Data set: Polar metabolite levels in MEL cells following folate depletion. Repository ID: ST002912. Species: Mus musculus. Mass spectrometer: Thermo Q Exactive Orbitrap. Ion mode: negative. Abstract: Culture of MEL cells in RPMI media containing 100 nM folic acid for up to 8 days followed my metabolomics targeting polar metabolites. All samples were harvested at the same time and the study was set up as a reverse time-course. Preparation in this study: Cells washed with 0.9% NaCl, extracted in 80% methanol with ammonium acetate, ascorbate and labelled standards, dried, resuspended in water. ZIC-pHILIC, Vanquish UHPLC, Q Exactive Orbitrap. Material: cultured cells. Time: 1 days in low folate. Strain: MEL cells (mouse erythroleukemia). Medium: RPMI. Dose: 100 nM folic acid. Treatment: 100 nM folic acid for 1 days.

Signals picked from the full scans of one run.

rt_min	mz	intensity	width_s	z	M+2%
12.14	526.913	1.5e5	16	-	-
12.14	259.951	1.3e5	14	-	-
12.14	258.976	1.3e5	16	-	-
12.14	398.957	1.1e5	14	-	-
12.14	494.448	1.1e5	12	2	-
12.14	359.990	9.8e4	19	-	-
12.14	417.023	9.7e4	14	-	-
12.14	264.943	9.2e4	14	-	-
12.14	264.953	8.7e4	30	-	-
12.14	512.923	6.6e4	7	1	-
12.14	700.971	6.4e4	12	-	-
12.14	542.928	6.3e4	9	-	-
12.14	522.942	5.6e4	19	-	-
12.14	450.950	5.1e4	12	-	-
12.14	500.962	5.1e4	9	-	-
12.14	362.052	4.6e4	14	-	-
12.14	299.956	4.5e4	12	-	-
12.14	164.036	3.6e4	47	-	-
12.18	323.030	4.8e5	16	1	-
12.18	252.960	4.4e5	14	-	-
12.18	520.909	3.9e5	14	1	-
12.18	493.947	3.6e5	14	1	-
12.18	414.973	2.5e5	19	-	-
12.18	421.961	2.5e5	16	2	-
12.18	111.020	1.9e5	19	-	-
12.18	200.994	1.8e5	16	-	-
12.18	240.978	1.7e5	14	-	-
12.18	169.493	1.4e5	19	-	-
12.18	174.938	1.3e5	19	-	-
12.18	306.998	1.2e5	14	-	-
12.18	158.926	1.0e5	16	-	-
12.18	282.954	9.9e4	9	-	-
12.18	844.938	9.1e4	12	-	-
12.18	501.936	9.1e4	9	-	-
12.18	304.983	8.9e4	12	-	-
12.18	115.040	8.5e4	495	-	-
12.18	320.978	7.5e4	14	-	-
12.18	267.439	7.2e4	12	-	-
12.18	472.979	6.6e4	9	-	-
12.18	464.049	5.5e4	9	-	-
12.18	376.947	5.2e4	16	-	-
12.18	253.463	5.2e4	14	-	-
12.18	157.051	4.2e4	9	-	-
12.18	109.041	4.2e4	61	-	-
12.18	154.051	3.7e4	19	-	-
12.18	176.936	3.4e4	9	-	-
12.18	151.052	3.2e4	14	-	-
12.18	166.015	3.0e4	19	-	-
12.22	415.957	4.5e5	16	-	-
12.22	302.967	3.1e5	14	-	-
12.22	678.990	1.8e5	14	-	-
12.22	376.936	1.2e5	14	-	-
12.22	392.905	1.1e5	19	-	-
12.22	437.927	1.0e5	16	-	-
12.22	360.960	7.8e4	14	-	-
12.22	241.012	7.5e4	16	-	-
12.22	194.937	7.5e4	14	-	-
12.22	138.980	6.3e4	16	-	-
12.22	380.959	5.9e4	16	-	-
12.22	78.957	5.2e4	16	-	-
12.22	580.931	5.2e4	9	-	-
12.22	860.912	4.5e4	9	-	-
12.22	146.025	3.7e4	14	-	-
12.22	84.749	3.4e4	12	-	-
12.22	147.067	2.9e4	14	-	-
12.22	155.072	2.8e4	23	-	-
12.26	290.968	5.1e5	19	-	-
12.26	87.009	4.6e5	51	-	-
12.26	98.956	3.8e5	14	-	-
12.26	191.028	3.6e5	16	-	-
12.26	458.938	1.6e5	14	-	-
12.26	191.107	1.5e5	14	-	-
12.26	152.918	1.2e5	14	-	-
12.26	409.045	1.1e5	16	-	-
12.26	196.932	1.0e5	12	-	-
12.26	195.927	9.9e4	9	-	-
12.26	228.967	7.7e4	16	-	-
12.26	144.980	7.2e4	19	-	-
12.26	176.917	7.1e4	12	-	-
12.26	269.249	6.0e4	240	-	-
12.26	388.936	5.3e4	9	-	-
12.26	97.960	5.1e4	9	-	-
12.26	270.977	4.9e4	9	-	-
12.26	90.028	4.6e4	21	-	-
12.26	185.083	4.2e4	19	-	-
12.26	160.062	3.8e4	16	-	-
12.26	406.994	3.6e4	9	-	-
12.26	363.036	3.5e4	12	-	-
12.26	104.036	2.5e4	33	-	-
12.30	85.030	4.7e5	14	-	-
12.30	118.942	3.7e5	14	-	-
12.30	105.020	3.3e5	28	-	-
12.30	375.039	3.1e5	16	1	-
12.30	138.971	2.9e5	16	-	-
12.30	391.034	2.6e5	12	-	-
12.30	231.000	2.0e5	19	-	-
12.30	216.910	1.7e5	12	-	-
12.30	213.002	1.7e5	19	-	-
12.30	246.978	1.2e5	12	-	-
12.30	296.991	9.4e4	26	-	-
12.30	335.990	7.7e4	16	-	-
12.30	310.970	5.8e4	9	-	-
12.30	390.037	5.8e4	12	-	-
12.30	126.989	5.7e4	9	-	-
12.30	218.945	3.9e4	9	-	-
12.30	368.052	3.9e4	14	-	-
12.30	232.998	3.5e4	9	-	-
12.30	220.179	3.1e4	9	-	-
12.34	191.013	4.7e5	14	-	-
12.34	217.017	2.8e5	19	-	-
12.34	125.900	8.8e4	16	-	-
12.34	374.043	8.2e4	14	-	-
12.34	87.045	4.5e4	23	-	-
12.34	134.916	4.1e4	9	-	-
12.34	252.982	3.9e4	14	-	-
12.34	464.049	3.4e4	14	-	-
12.34	233.031	2.8e4	30	-	-
12.38	190.932	1.5e5	23	-	-
12.38	191.092	1.2e5	19	-	-
12.38	296.999	8.6e4	23	-	-
12.41	183.997	2.9e5	19	-	-
12.41	205.036	1.1e5	19	-	-
12.41	374.968	8.2e4	16	-	-
12.41	235.171	3.2e4	30	-	-
12.41	451.950	3.1e4	16	-	-
12.41	146.025	2.6e4	14	-	-
12.41	387.962	2.4e4	9	-	-
12.45	371.976	3.0e5	26	-	-
12.45	98.967	2.7e5	108	-	-
12.45	78.959	2.0e5	14	-	-
12.45	301.532	1.9e5	14	-	-
12.45	365.038	1.6e5	14	-	-
12.45	537.936	1.2e5	16	-	-
12.45	525.928	8.3e4	19	-	-
12.45	191.089	7.7e4	21	-	-
12.45	521.958	7.4e4	16	-	-
12.45	264.976	5.9e4	12	-	-
12.45	462.068	5.6e4	12	-	-
12.45	156.067	5.2e4	71	-	-
12.45	626.055	5.2e4	7	-	-
12.45	240.486	4.9e4	12	-	-
12.45	541.907	4.8e4	12	-	-
12.45	230.530	4.2e4	12	-	-
12.45	421.469	4.1e4	12	-	-
12.45	250.987	4.1e4	21	-	-
12.45	137.025	3.9e4	407	-	-
12.45	207.014	3.6e4	23	-	-
12.45	163.062	3.5e4	180	-	-
12.45	93.035	3.4e4	237	-	-
12.45	511.940	3.1e4	7	-	-
12.45	512.430	2.9e4	7	-	-
12.45	110.036	2.7e4	14	-	-
12.45	164.036	2.6e4	9	-	-
12.49	252.469	2.8e5	14	-	-
12.49	96.978	1.9e5	23	-	-
12.49	260.475	1.8e5	14	2	-
12.49	373.973	1.7e5	30	-	-
12.49	390.983	1.6e5	21	-	-
12.49	191.032	1.3e5	19	-	-
12.49	163.025	6.3e4	66	-	-
12.49	322.046	5.7e4	23	-	-
12.49	281.481	5.1e4	14	-	-
12.49	492.963	5.1e4	12	-	-
12.49	159.067	3.8e4	113	-	-
12.49	175.062	3.6e4	19	-	-
12.49	449.953	3.3e4	14	-	-
12.49	233.155	3.3e4	12	-	-
12.49	213.186	3.1e4	19	-	-
12.49	179.057	2.9e4	16	-	-
12.49	132.031	2.6e4	142	-	-
12.53	191.012	2.0e5	16	-	-
12.53	450.950	1.2e5	28	-	-
12.53	125.901	1.0e5	9	-	-
12.53	519.925	8.1e4	11	-	-
12.53	307.081	5.0e4	50	-	-
12.53	107.934	4.5e4	56	-	-
12.53	221.155	4.0e4	33	-	-
12.53	154.015	3.7e4	161	-	-
12.53	137.941	2.9e4	50	-	-
12.53	500.952	2.5e4	7	-	-
12.57	399.011	1.6e5	19	-	-
12.57	134.048	6.0e4	80	-	-
12.57	197.959	4.5e4	187	-	-
12.57	346.057	2.4e4	12	-	-
12.61	191.029	2.1e5	12	-	-
12.61	191.013	1.5e5	12	-	-
12.61	500.973	6.3e4	16	-	-
12.61	338.041	5.0e4	14	-	-
12.61	336.328	3.4e4	141	-	-
12.61	166.015	3.4e4	134	-	-
12.61	505.932	2.4e4	19	-	-
12.65	367.053	3.3e5	39	1	-
12.65	87.009	2.5e5	9	-	-
12.65	351.058	1.5e5	27	-	-
12.65	278.999	1.1e5	56	-	-
12.65	319.032	7.8e4	19	-	-
12.65	429.022	7.8e4	21	-	-
12.65	356.977	7.3e4	57	-	-
12.65	385.064	6.6e4	39	-	-
12.65	210.973	6.4e4	50	-	-
12.65	199.002	5.2e4	23	-	-
12.65	131.083	4.4e4	14	-	-
12.65	142.999	4.3e4	31	-	-
12.65	114.937	3.1e4	64	-	-
12.65	501.218	2.5e4	9	-	-
12.65	522.942	2.5e4	26	-	-
12.69	105.936	8.8e4	229	-	-
12.69	132.868	7.7e4	28	-	-
12.69	220.179	3.2e4	21	-	-
12.69	138.056	2.4e4	12	-	-
12.73	247.010	2.5e5	14	1	-
12.73	189.005	1.1e5	14	-	-
12.73	125.900	8.7e4	9	-	-
12.73	422.089	5.8e4	14	-	-
12.73	134.865	4.6e4	26	-	-
12.73	214.833	2.4e4	19	-	-
12.77	410.915	1.1e5	19	-	-
12.77	308.979	4.7e4	38	-	-
12.77	190.933	3.4e4	12	-	-
12.81	388.946	5.3e5	31	1	-
12.81	101.025	4.0e5	17	-	-
12.81	87.009	2.4e5	124	-	-
12.81	122.968	1.5e5	76	-	-
12.81	258.922	1.0e5	306	-	-
12.81	73.030	7.2e4	21	-	-
12.81	410.928	4.7e4	26	-	-
12.81	175.033	3.8e4	9	-	-
12.81	72.993	3.7e4	38	-	-
12.81	244.906	2.8e4	12	-	-
12.81	118.952	2.7e4	63	-	-
12.81	248.974	2.4e4	19	-	-
12.85	85.030	4.7e5	19	1	-
12.85	276.984	2.0e5	16	-	-
12.85	96.978	1.8e5	36	-	-
12.85	354.962	9.6e4	18	-	-
12.85	275.987	5.6e4	12	-	-
12.85	252.054	4.3e4	14	-	-
12.85	229.012	3.8e4	53	-	-
12.85	235.122	3.1e4	14	-	-
12.85	424.953	3.0e4	12	-	-
12.85	194.940	2.9e4	19	-	-
12.85	649.182	2.6e4	9	-	-
12.85	199.955	2.5e4	21	-	-
12.85	580.261	2.3e4	16	-	-
12.88	154.966	1.2e5	18	-	-
12.88	228.994	3.8e4	22	-	-
12.88	173.017	3.4e4	12	-	-
12.88	130.999	2.8e4	46	-	-
12.92	338.050	1.3e5	17	-	-
12.92	336.900	4.9e4	40	-	-
12.92	157.051	3.4e4	129	-	-
12.92	219.052	3.2e4	21	-	-
12.92	307.066	3.2e4	13	-	-
12.92	210.932	2.4e4	9	-	-
12.92	262.908	2.4e4	28	-	-
12.92	153.997	2.3e4	9	-	-
12.96	197.987	1.9e5	20	-	-
12.96	253.003	5.1e4	31	-	-
12.96	150.939	2.8e4	78	-	-
13.00	78.959	1.1e5	12	-	-
13.00	125.900	7.8e4	8	-	-
13.00	326.044	4.3e4	14	-	-
13.00	185.082	3.3e4	112	-	-
13.00	383.048	3.3e4	61	-	-
13.00	205.036	2.5e4	26	-	-
13.03	90.972	5.2e5	30	-	-
13.05	524.984	3.2e5	15	1	-
13.05	546.953	1.6e5	18	1	16
13.05	170.997	5.8e4	170	-	-
13.05	261.989	4.4e4	14	-	-
13.05	242.962	3.2e4	222	-	-
13.05	154.088	2.7e4	344	-	-
13.08	450.950	6.1e4	24	-	-
13.08	370.022	5.2e4	14	-	-
13.10	260.489	4.9e4	10	-	-
13.10	289.011	4.4e4	16	-	-
13.10	445.018	2.9e4	13	-	-
13.10	468.067	2.9e4	17	-	-
13.10	205.000	2.4e4	36	-	-
13.10	376.058	2.4e4	18	-	-
13.10	264.953	2.3e4	18	-	-
13.13	565.935	1.5e5	16	1	17
13.13	440.073	6.3e4	16	-	-
13.13	551.945	5.5e4	12	-	-
13.13	601.011	3.1e4	15	-	-
13.13	235.171	3.1e4	131	-	-
13.13	376.101	2.6e4	13	-	-
13.13	231.015	2.4e4	28	-	-
13.13	323.030	2.4e4	12	-	-
13.13	210.034	2.4e4	16	-	-
13.15	579.030	5.5e5	13	1	5
13.15	78.959	2.1e5	15	-	-
13.15	362.052	2.1e5	16	1	-
13.15	272.472	1.8e5	15	2	-
13.15	532.969	1.2e5	13	2	-
13.15	581.914	1.1e5	19	-	-
13.15	191.029	7.5e4	21	-	-
13.15	562.935	6.0e4	19	-	-
13.15	463.988	5.3e4	13	-	-
13.15	603.896	4.0e4	19	-	-
13.15	641.933	3.7e4	12	-	-
13.15	231.490	3.5e4	10	-	-
13.15	573.927	3.4e4	15	-	-
13.15	563.955	3.4e4	13	-	-
13.15	554.950	3.3e4	13	-	-
13.15	169.088	2.8e4	40	-	-
13.15	248.024	2.7e4	7	-	-
13.15	248.974	2.6e4	47	-	-
13.18	559.933	2.9e5	16	-	-
13.18	125.900	6.9e4	25	-	-
13.18	244.047	5.5e4	13	-	-
13.18	279.462	4.8e4	16	-	-
13.18	540.958	4.5e4	13	-	-
13.18	544.457	3.3e4	12	-	-
13.18	587.918	3.0e4	22	-	-
13.20	116.983	5.5e5	18	1	-
13.20	220.505	1.4e5	16	-	-
13.20	158.994	5.0e4	16	-	-
13.20	154.976	4.5e4	25	-	-
13.20	127.040	3.1e4	99	-	-
13.20	257.968	2.9e4	75	-	-
13.20	323.063	2.9e4	13	-	-
13.20	185.119	2.4e4	56	-	-
13.23	174.017	3.5e5	104	-	-
13.23	101.025	3.3e5	12	-	-
13.23	146.025	3.0e4	41	-	-
13.23	177.041	2.7e4	146	-	-
13.23	256.903	2.4e4	37	-	-
13.23	127.015	2.4e4	177	-	-
13.25	105.020	2.9e5	19	-	-
13.25	191.011	3.8e4	6	-	-
13.25	131.072	3.8e4	97	-	-
13.25	296.883	3.5e4	75	-	-
13.25	497.032	3.3e4	15	-	-
13.25	249.026	2.3e4	19	-	-
13.28	475.050	1.2e5	13	1	-
13.28	361.043	8.8e4	13	-	-
13.28	386.930	5.9e4	13	-	-
13.28	171.103	4.7e4	357	-	-
13.28	176.936	3.6e4	78	-	-
13.28	389.986	2.5e4	30	-	-
13.28	240.054	2.5e4	12	-	-
13.30	94.993	2.3e5	47	-	-
13.30	144.067	4.3e4	355	-	-
13.30	496.990	2.9e4	16	-	-
13.33	237.872	3.2e4	17	-	-
13.33	238.871	2.8e4	30	-	-
13.35	288.950	4.6e4	97	-	-
13.35	240.871	4.3e4	25	-	-
13.35	234.873	2.5e4	27	-	-
13.38	336.879	2.6e4	15	-	-
13.40	136.965	3.4e5	12	-	-
13.40	312.997	5.7e4	11	-	-
13.40	314.909	4.8e4	14	-	-
13.40	272.884	3.8e4	63	-	-
13.40	497.974	3.2e4	20	-	-
13.43	259.468	2.3e4	14	-	-
13.45	101.025	3.4e5	48	-	-
13.45	377.501	3.1e4	25	-	-
13.48	153.031	2.9e4	134	-	-
13.50	142.999	1.1e5	18	-	-
13.50	364.986	2.4e4	45	-	-
13.53	96.978	1.7e5	19	-	-
13.53	366.516	3.0e4	28	-	-
13.55	347.027	1.2e5	25	1	-
13.55	276.933	5.1e4	235	-	-
13.58	206.951	2.9e4	52	-	-
13.58	158.945	2.4e4	88	-	-
13.65	351.058	7.1e4	36	-	-
13.68	220.937	3.8e4	58	-	-
13.70	135.030	2.1e5	21	-	-
13.70	132.868	1.8e5	34	-	-
13.70	134.866	1.1e5	33	-	-
13.70	537.980	8.3e4	16	-	-
13.70	175.017	3.3e4	39	-	-
13.70	255.019	3.1e4	79	-	-
13.73	145.099	1.3e5	18	-	-
13.73	228.994	5.3e4	52	-	-
13.73	320.897	4.6e4	54	-	-
13.73	559.951	2.8e4	13	-	-
13.75	153.113	2.0e5	19	-	-
13.78	279.471	7.0e4	15	2	-
13.78	136.965	5.6e4	15	-	-
13.78	140.011	2.4e4	49	-	-
13.80	254.016	3.9e5	91	-	-
13.80	226.997	1.4e5	83	-	-
13.80	188.940	1.2e5	58	-	-
13.80	125.900	8.5e4	52	-	-
13.80	228.933	8.3e4	49	-	-
13.80	136.864	5.4e4	33	-	-
13.80	210.932	4.4e4	57	-	-
13.80	223.799	2.4e4	25	-	-
13.80	328.880	2.3e4	48	-	-
13.82	105.020	2.3e5	25	-	-
13.82	298.915	6.3e4	58	1	-
13.82	257.925	2.9e4	240	-	-
13.87	209.010	7.7e4	13	-	-
13.87	262.908	3.6e4	46	-	-
13.87	180.959	2.6e4	55	-	-
13.92	204.914	6.1e4	55	-	-
